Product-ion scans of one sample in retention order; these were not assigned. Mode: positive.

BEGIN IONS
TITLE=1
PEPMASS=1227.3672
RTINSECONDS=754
265.2548 1
307.2622 4
309.2781 14
310.2837 3
569.3914 1
928.9572 1
929.3074 2
929.6437 2
1224.3802 1
1224.8708 2
1225.3887 1
1227.3622 100
END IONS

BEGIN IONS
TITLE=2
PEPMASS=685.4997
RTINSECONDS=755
90.9768 3
617.5111 100
618.5174 35
619.5195 11
682.5718 6
END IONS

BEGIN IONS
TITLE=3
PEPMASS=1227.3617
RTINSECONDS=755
307.2622 5
309.2786 19
310.2831 6
311.2823 2
657.4404 2
929.2957 2
929.9635 1
1224.3826 2
1225.3966 2
1227.3629 100
END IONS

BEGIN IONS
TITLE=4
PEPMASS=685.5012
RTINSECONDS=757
90.9750 4
301.2184 3
405.3053 2
617.5142 100
618.5176 34
619.5168 11
682.5703 3
END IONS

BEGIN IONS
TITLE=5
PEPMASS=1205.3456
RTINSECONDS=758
265.2510 4
307.2610 3
309.2791 13
310.2805 3
1201.8588 1
1202.3732 2
1202.8793 2
1203.3605 1
1205.3466 100
END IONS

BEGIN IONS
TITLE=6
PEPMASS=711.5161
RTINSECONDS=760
90.9779 5
327.2215 2
643.5278 100
644.5316 44
645.5339 11
646.5415 3
END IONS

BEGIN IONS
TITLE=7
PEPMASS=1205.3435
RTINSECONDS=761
307.2626 3
308.2679 2
309.2812 12
310.2816 3
1202.3695 2
1202.8639 3
1203.3694 3
1205.3483 100
END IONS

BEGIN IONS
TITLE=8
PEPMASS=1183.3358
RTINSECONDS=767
307.2676 2
309.2796 9
310.2832 2
1179.3325 3
1179.8352 6
1180.3369 5
1180.8550 3
1181.3477 1
1183.3373 100
END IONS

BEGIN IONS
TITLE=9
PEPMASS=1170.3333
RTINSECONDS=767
283.2632 6
307.2686 3
309.2792 13
310.2845 3
1168.3469 4
1170.3257 100
END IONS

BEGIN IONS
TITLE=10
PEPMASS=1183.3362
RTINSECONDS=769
307.2615 2
309.2800 9
310.2853 3
1179.3402 3
1179.8346 6
1180.3242 4
1180.8507 2
1181.3420 3
1183.3380 100
END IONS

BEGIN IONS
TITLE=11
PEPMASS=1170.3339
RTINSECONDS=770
283.2617 3
307.2675 3
309.2769 11
1166.8329 3
1167.8405 3
1168.3525 3
1170.3317 100
END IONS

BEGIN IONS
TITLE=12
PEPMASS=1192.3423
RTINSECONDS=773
283.2653 4
307.2683 5
309.2822 10
1190.8215 11
1192.3385 100
END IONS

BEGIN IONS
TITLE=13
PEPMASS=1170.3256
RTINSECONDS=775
283.2625 5
307.2697 4
309.2831 7
310.2834 3
1168.3466 4
1170.3285 100
END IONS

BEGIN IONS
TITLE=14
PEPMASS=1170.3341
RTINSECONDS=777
283.2682 5
309.2775 10
1170.3285 100
END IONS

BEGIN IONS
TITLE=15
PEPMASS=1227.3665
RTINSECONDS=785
307.2619 7
309.2821 15
929.3132 6
1227.3630 100
END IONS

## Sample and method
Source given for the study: food metagenome
Instrument: maXis
Preparation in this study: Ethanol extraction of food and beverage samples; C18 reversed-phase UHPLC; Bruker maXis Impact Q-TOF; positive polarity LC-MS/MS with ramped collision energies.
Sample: extract: ethanol; material: food and beverage; method: C18 RP-UHPLC, Bruker maXis Impact Q-TOF, positive mode LC-MS/MS
Title: Global Foodomics dataset 3500
